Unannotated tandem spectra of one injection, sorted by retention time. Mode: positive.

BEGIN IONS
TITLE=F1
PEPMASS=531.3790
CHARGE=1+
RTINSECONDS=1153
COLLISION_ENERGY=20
46.0642 14
66.9846 2
313.2153 10
414.2395 7
443.3233 7
457.1981 8
515.3439 7
529.3600 3
529.4678 2
531.3776 100
END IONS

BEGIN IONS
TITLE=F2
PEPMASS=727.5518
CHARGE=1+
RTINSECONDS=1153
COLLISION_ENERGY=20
46.0644 100
47.0608 7
47.0672 7
86.0045 9
181.0804 8
194.0841 7
359.2135 21
725.5358 9
725.6168 8
727.5530 33
END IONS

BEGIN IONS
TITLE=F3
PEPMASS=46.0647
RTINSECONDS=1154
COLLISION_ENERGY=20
41.7122 100
END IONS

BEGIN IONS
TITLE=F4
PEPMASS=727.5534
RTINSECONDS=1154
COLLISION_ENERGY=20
46.0643 98
184.0703 14
259.2353 11
323.1915 11
341.2017 17
342.2073 12
357.2007 14
359.2133 19
725.5379 27
727.5536 100
END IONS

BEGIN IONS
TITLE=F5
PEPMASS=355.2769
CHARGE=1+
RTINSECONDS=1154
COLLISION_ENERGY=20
58.0651 19
123.1166 11
168.0682 7
173.1282 2
195.7962 2
204.0837 8
235.1951 2
294.2138 5
296.2912 6
355.2776 100
END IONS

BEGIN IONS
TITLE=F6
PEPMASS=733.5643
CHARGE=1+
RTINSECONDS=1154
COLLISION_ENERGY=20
105.0654 25
109.0996 28
149.1314 20
163.1090 25
349.2277 14
365.2253 100
366.2332 26
552.4945 26
731.5945 16
733.5657 68
END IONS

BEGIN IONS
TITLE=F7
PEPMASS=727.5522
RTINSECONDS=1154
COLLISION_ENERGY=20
46.0648 47
109.1004 12
149.0918 14
192.0747 12
239.2330 11
338.2616 13
357.1972 15
359.2173 35
725.5411 16
727.5527 100
END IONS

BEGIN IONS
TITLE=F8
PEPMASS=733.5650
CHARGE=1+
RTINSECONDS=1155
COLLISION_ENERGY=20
57.0821 10
124.9963 14
173.1158 9
334.1986 8
365.2248 44
367.2415 8
575.3493 6
585.3444 6
655.4315 8
733.5657 100
END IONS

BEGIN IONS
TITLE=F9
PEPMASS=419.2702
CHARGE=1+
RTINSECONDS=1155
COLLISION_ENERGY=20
46.0366 5
53.0005 7
106.0598 1
119.1485 1
140.0239 1
149.0222 4
264.0175 1
304.2077 1
334.1672 3
419.2708 100
END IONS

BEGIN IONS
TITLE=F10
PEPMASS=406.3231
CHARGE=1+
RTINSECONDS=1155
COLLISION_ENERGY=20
69.0037 3
91.0523 11
109.0853 3
116.0501 14
250.1732 20
250.9695 6
360.3177 86
361.3225 34
362.3177 10
406.3215 100
END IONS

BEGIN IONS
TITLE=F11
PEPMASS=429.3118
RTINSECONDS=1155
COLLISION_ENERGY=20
42.9969 4
46.0640 100
46.9669 4
69.0690 4
90.8620 4
151.0748 19
225.0273 15
371.1920 18
414.3929 8
429.3138 82
END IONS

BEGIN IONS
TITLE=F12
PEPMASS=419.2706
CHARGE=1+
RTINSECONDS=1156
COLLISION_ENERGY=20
43.0537 5
45.0438 5
116.0546 2
171.0599 3
173.1138 4
278.2417 2
323.1852 3
352.1815 2
375.3417 2
419.2703 100
END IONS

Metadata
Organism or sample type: Homo sapiens
Instrument: Bruker TIMS tof MS
Study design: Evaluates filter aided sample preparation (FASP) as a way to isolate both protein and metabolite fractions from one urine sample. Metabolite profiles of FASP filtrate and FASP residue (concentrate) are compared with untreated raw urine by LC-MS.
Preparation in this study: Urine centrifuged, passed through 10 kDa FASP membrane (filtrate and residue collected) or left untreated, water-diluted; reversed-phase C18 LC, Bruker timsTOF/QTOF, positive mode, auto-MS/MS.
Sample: extract: untreated raw urine; material: urine; sample source: Urine; factor: Metabolite peak Area
Project: Evaluation of FASP protocol for a mass spectrometry based multiomics analysis of urine sample
Repository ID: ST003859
